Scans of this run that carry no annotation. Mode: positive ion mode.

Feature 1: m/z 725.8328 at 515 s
strong (>30%): 685.4382 686.4423
medium (5-30%): 687.4453 725.8326
weak (<5%): 706.1472

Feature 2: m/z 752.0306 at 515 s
strong (>30%): 685.4390 686.4368 725.8344 726.1677
medium (5-30%): 88.0729 467.3015 583.3918 641.9369 706.1504 706.4858 706.8165 707.1591 725.5008 732.7437 749.5024 749.8389 750.1743 750.5132

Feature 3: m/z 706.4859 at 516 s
strong (>30%): 706.4851
weak (<5%): 175.1062 186.1026 389.2412 438.2777 447.2896 495.2614 551.3297 552.3318 559.5178 607.3912 608.3939 663.4573 664.4579 686.8025 687.1338 703.4335 704.4329

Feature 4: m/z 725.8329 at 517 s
strong (>30%): 685.4380 686.4412
medium (5-30%): 687.4444 706.1491 706.4855 725.8313

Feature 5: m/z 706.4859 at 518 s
strong (>30%): 706.4849
weak (<5%): 117.0575 175.1044 389.2427 409.2637 438.2787 467.3072 495.2626 496.3246 551.3270 559.5166 560.5193 607.3935 608.3940 663.4555 664.4600 703.4278 704.4413

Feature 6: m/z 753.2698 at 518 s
strong (>30%): 753.2695
medium (5-30%): 685.4390 686.4430 706.4857
weak (<5%): 88.0732 409.2604 435.2839 612.4138 641.4373 670.4595 706.1489 706.8187 707.1531 725.4968 725.8329 726.1636 749.8398 750.5013

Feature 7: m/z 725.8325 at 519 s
strong (>30%): 685.4385 686.4424
medium (5-30%): 687.4443 706.1497 706.4839 725.8323

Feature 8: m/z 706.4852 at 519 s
strong (>30%): 706.4833
weak (<5%): 117.0572 175.1079 389.2493 409.2601 438.2819 438.7901 495.2640 505.3280 525.3484 551.3232 559.5128 607.3898 608.3954 663.4550 664.4578 703.4285 704.4364

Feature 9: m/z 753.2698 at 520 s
strong (>30%): 753.2689
medium (5-30%): 685.4368 686.4376 706.1522 706.4866
weak (<5%): 415.9323 438.2828 496.3235 583.3895 612.4132 706.8195 725.4968 725.8331 726.1638 726.4979 732.9897 749.8397 750.1758

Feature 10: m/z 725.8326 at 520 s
strong (>30%): 685.4377 686.4410
medium (5-30%): 687.4440 706.1508 706.4843 725.8326

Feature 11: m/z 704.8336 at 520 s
strong (>30%): 175.1065 186.0995 389.2426 438.2800 447.2912 467.3050 495.2626 551.3242 559.5147 607.3921 608.3918 663.4570 664.4608 670.4511 679.4528 701.4797
medium (5-30%): 117.0583 701.8136

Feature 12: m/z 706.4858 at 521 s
strong (>30%): 706.4852
weak (<5%): 175.1064 186.0993 380.2325 389.2469 409.2603 447.2862 495.2631 496.3232 525.3497 551.3301 559.5109 607.3917 608.3956 663.4554 664.4569 703.4316 704.4312

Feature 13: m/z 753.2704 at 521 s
strong (>30%): 753.2699
medium (5-30%): 685.4370 686.4431 706.1481
weak (<5%): 380.2360 467.3020 493.3241 496.3214 525.3436 554.3689 583.3885 641.4364 706.4857 706.8206 725.4997 725.8336 726.1682 726.5043

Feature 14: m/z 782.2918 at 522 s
strong (>30%): 725.4965 725.8310 726.1682 767.5266 767.7817 768.0309 768.2819 778.5383 778.7881 779.0378 779.2881 782.2928
medium (5-30%): 706.1487 706.4792 706.8184 764.2740 764.5240 779.5360

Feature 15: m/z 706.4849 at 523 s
strong (>30%): 706.4841
weak (<5%): 157.0748 175.1071 380.2372 409.2526 438.2797 447.2837 467.2993 495.2640 551.3221 559.5149 607.3907 608.3926 663.4596 664.4644 679.4663 703.4276 704.4349

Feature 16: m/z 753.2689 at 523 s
strong (>30%): 753.2686
medium (5-30%): 685.4368 706.1517 706.4830 725.4967 725.8290
weak (<5%): 88.0732 380.2392 409.2615 438.2860 467.3030 473.9730 525.3463 583.3905 686.4418 706.8193 726.1663 728.5006

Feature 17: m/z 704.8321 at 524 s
strong (>30%): 409.2556 438.2855 438.7834 467.3017 495.2632 505.3226 551.3234 607.3969 621.4203 663.4539
medium (5-30%): 99.0421 117.0561 186.0948 525.3499 559.5134 681.4762 701.5560 701.8071

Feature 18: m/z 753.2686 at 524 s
strong (>30%): 753.2682
medium (5-30%): 685.4338 686.4386 725.4984
weak (<5%): 88.0722 409.2584 435.2848 467.3035 496.3295 554.3672 612.4107 612.9182 670.9587 706.1464 706.4887 706.8151 725.8289 726.1663

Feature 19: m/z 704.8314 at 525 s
strong (>30%): 186.1004 313.1828 351.2120 409.2584 447.2873 495.2681 551.3287 559.5188 607.3936 608.3882 663.4572 664.4591
medium (5-30%): 380.2409 409.7587 525.3449 621.4156 670.9485 701.1423

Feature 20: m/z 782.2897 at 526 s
strong (>30%): 725.4974 725.8306 726.1682 767.5294 767.7792 768.0285 778.5348 778.7887 779.0352 779.2841 779.5371 782.2911
medium (5-30%): 726.5004 753.5209 764.0312 764.2733 764.5295 768.2782

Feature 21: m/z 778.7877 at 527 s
strong (>30%): 725.4958 725.8332 726.1681 778.7863
medium (5-30%): 116.1088 699.9791 706.1401 725.1635 726.5032 726.8251 753.2713 753.7698 758.5109 764.2784 768.0264 768.2789 775.1964 775.5327

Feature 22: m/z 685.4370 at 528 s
strong (>30%): 685.4366

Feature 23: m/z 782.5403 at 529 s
strong (>30%): 725.4952 725.8325 726.1663 767.7784 768.0309 778.7872 779.0389 779.2872 779.5390 782.5414
medium (5-30%): 726.4997 753.5193 764.2768 764.5270 767.5298 768.2755 768.5252 779.7869

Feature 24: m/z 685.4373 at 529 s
strong (>30%): 685.4371

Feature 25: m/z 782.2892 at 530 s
strong (>30%): 725.4951 725.8318 726.1652 767.5308 767.7748 768.0281 778.5333 778.7863 779.0381 779.2844 782.2872
medium (5-30%): 726.5036 753.2663 753.5239 764.2734 768.2813 779.5385 779.7827

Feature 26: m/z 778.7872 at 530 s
strong (>30%): 725.4972 725.8319 726.1688 778.7862
medium (5-30%): 116.1112 268.9826 438.2799 554.3655 726.5004 753.5302 753.7836 754.0185 758.5058 764.5309 767.5271 767.7780 774.8627 775.5348

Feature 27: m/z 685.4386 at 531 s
strong (>30%): 685.4382

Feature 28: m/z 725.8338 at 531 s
strong (>30%): 685.4388 686.4417 725.8335
medium (5-30%): 687.4467

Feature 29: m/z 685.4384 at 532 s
strong (>30%): 685.4382
weak (<5%): 519.2614

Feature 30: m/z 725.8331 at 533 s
strong (>30%): 685.4377 686.4423 725.8320
medium (5-30%): 687.4435

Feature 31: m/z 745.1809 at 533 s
strong (>30%): 725.4965 725.8324 745.1804
medium (5-30%): 685.4380 726.1661 726.5002
weak (<5%): 104.9568 157.0748 186.1001 186.9690 389.2460 409.2611 467.3040 703.4255 737.4937 741.5029 741.6935 743.4915

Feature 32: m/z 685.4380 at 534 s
strong (>30%): 685.4383
weak (<5%): 519.2568

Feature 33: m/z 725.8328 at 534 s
strong (>30%): 685.4373 686.4419 725.8322
medium (5-30%): 687.4445

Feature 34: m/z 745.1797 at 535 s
strong (>30%): 745.1793
medium (5-30%): 725.4982 725.8336 726.1636 726.4969 726.8337
weak (<5%): 115.0415 117.0577 380.2368 389.2391 409.2600 438.2833 467.3062 467.8067 496.3241 685.4344 725.1589 741.5073

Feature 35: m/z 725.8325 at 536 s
strong (>30%): 685.4375 686.4401 725.8323
medium (5-30%): 687.4426

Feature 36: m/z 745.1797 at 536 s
strong (>30%): 745.1793
medium (5-30%): 725.4965 725.8301 726.1651 726.5014
weak (<5%): 196.9654 215.1214 331.1926 409.2572 437.2651 438.2843 467.3083 496.3253 661.4531 685.4431 726.8411 738.5134 741.5127

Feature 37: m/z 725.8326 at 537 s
strong (>30%): 685.4371 686.4409 725.8313
medium (5-30%): 687.4437

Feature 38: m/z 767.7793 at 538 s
strong (>30%): 753.2693 753.5184 767.7787
medium (5-30%): 685.4373 686.4408 725.4900 744.8467 745.1811 745.5079 753.0183 753.7725 754.0177 764.1916 764.2743 764.5291 764.7755 764.8602 765.0287

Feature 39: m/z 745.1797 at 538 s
strong (>30%): 745.1781
medium (5-30%): 725.4956 725.8307 726.1647 726.5021
weak (<5%): 117.0569 186.0984 186.9719 244.1465 389.2458 438.2782 467.3061 612.4041 661.7860 685.4333 721.7260 726.8365 742.5082

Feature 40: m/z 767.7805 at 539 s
strong (>30%): 753.2680 753.5214 767.7803
medium (5-30%): 685.4374 686.4395 725.5003 744.8481 745.1797 745.5135 753.0162 753.7723 754.0209 764.0234 764.1905 764.2737 764.5258 764.7793 765.0302

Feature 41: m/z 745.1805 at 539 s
strong (>30%): 745.1790
medium (5-30%): 725.4967 725.8319 726.1652 726.4995
weak (<5%): 104.9568 117.0567 233.1537 380.2420 447.2768 525.3442 554.8609 563.3724 661.7852 670.9511 685.4348 724.9915 726.8368

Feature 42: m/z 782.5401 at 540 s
strong (>30%): 725.4970 725.8333 726.1656 726.4995 767.5275 767.7795 768.0324 778.7871 779.0358 779.2864 782.5432
medium (5-30%): 753.2714 764.2787 764.5251 768.2809 768.5353 779.5391 779.7891

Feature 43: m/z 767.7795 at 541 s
strong (>30%): 685.4367 753.2688 753.5184 767.7781
medium (5-30%): 686.4375 725.4949 725.8329 744.8427 745.1809 745.5118 753.0179 753.7675 754.0195 764.1892 764.2733 764.5280 764.7789 764.8622

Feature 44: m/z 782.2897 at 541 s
strong (>30%): 725.4987 725.8292 726.1666 726.5016 767.7808 768.0289 778.7850 779.0381 779.2874 779.5379 782.2880
medium (5-30%): 726.8312 753.2649 764.5203 767.5289 768.2872 768.5281 778.5317

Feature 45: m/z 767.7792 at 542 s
strong (>30%): 685.4354 753.2688 767.7781
medium (5-30%): 686.4390 725.5012 744.8468 745.1749 745.5129 745.8458 753.0161 753.5194 753.7719 754.0231 764.1884 764.2786 764.5235 764.7745 764.8646

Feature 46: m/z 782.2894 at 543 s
strong (>30%): 725.4982 725.8307 726.1647 767.7813 768.0315 778.7852 779.0366 779.2880 779.5350 782.2893
medium (5-30%): 726.4999 726.8349 753.2708 767.5264 768.2791 768.5322 778.5347 779.7937

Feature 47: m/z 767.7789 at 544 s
strong (>30%): 753.2668 753.5198 764.5276 767.7793
medium (5-30%): 685.4366 686.4406 725.8265 744.8455 745.1780 745.5109 745.8492 753.0198 753.7695 764.1938 764.2804 764.7736 764.8641 765.0217

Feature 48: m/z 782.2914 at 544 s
strong (>30%): 725.4962 725.8330 726.1654 767.5303 767.7785 768.0271 768.2789 778.5314 778.7830 779.0352 779.2880 782.2898
medium (5-30%): 726.4996 753.0130 753.2623 764.5258 779.2030 779.5365

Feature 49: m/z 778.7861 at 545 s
strong (>30%): 725.4976 725.8318 726.1647 778.7871
medium (5-30%): 726.4988 726.8304 735.9888 736.2427 736.4943 736.7321 753.2711 754.5190 758.5178 759.8505 767.7792 768.0304 775.5297 776.5203

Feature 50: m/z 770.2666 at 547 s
strong (>30%): 753.2686 753.5191 767.5289 767.7801 768.0302 768.2818 768.5318
medium (5-30%): 685.4387 686.4387 725.4888 744.8445 745.1785 745.5120 745.8483 753.0187 753.7703 754.0221 767.2664

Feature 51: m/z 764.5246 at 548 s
strong (>30%): 685.4371 744.8437 745.1803 745.5180 753.2669 761.7578 762.0093 764.5242
medium (5-30%): 686.4463 744.5042 745.8510 747.0050 753.0181 753.5186 753.7775 761.5132 762.2631 762.5129

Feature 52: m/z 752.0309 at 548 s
strong (>30%): 685.4383 725.4956 725.8296 726.1694 726.5015 750.5020
medium (5-30%): 438.2866 519.2596 525.3484 525.8543 686.4361 710.7234 710.9765 726.8364 735.9911 736.2356 736.4943 749.5102

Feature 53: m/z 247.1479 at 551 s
strong (>30%): 124.0541
medium (5-30%): 107.0247 148.0570 165.0864 184.8630 189.0893

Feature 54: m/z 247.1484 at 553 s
strong (>30%): 124.0535
medium (5-30%): 107.0255 125.0572 148.0573 165.0860 184.8637 189.0885

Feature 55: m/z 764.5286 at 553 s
strong (>30%): 685.4304 744.8434 745.1775 761.5121 761.7604 764.5276
medium (5-30%): 184.8646 519.2598 525.3511 686.4329 745.5195 745.8481 753.2577 753.5228 753.7740 762.0112 762.2654 762.5070

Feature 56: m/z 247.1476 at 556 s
strong (>30%): 124.0537
medium (5-30%): 80.9070 107.0252 125.0571 148.0579 165.0852

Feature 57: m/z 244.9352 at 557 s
strong (>30%): 124.0540
medium (5-30%): 80.9072 82.9033 83.0202 104.9566 107.0243 148.0576 165.0865
weak (<5%): 125.0574

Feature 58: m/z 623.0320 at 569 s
strong (>30%): 477.9849 540.0032 558.0145 623.0319
medium (5-30%): 228.9621 289.9299 331.9404 351.9488 371.9554 393.9612 413.9699 415.9653 455.9806 475.9889 541.0056
weak (<5%): 125.9590 290.9128 457.9767

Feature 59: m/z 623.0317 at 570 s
strong (>30%): 477.9837 540.0034 558.0152 623.0323
medium (5-30%): 290.9127 331.9431 351.9497 353.9429 373.9541 393.9617 395.9572 413.9690 415.9647 455.9825 457.9786 475.9899 478.9848 541.0045

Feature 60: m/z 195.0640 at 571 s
strong (>30%): 132.9267 138.0354 150.9399
medium (5-30%): 70.9151 72.8951 90.9091 110.0357 111.9494 114.9138 116.9384 123.0107 130.9317 131.9289 142.9234 155.9458 168.9527 173.9590 195.0626

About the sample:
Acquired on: impact HD
Run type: medium control
Time: 96 h
Material: bacterial culture extract
Medium: Nutrient Broth
Project: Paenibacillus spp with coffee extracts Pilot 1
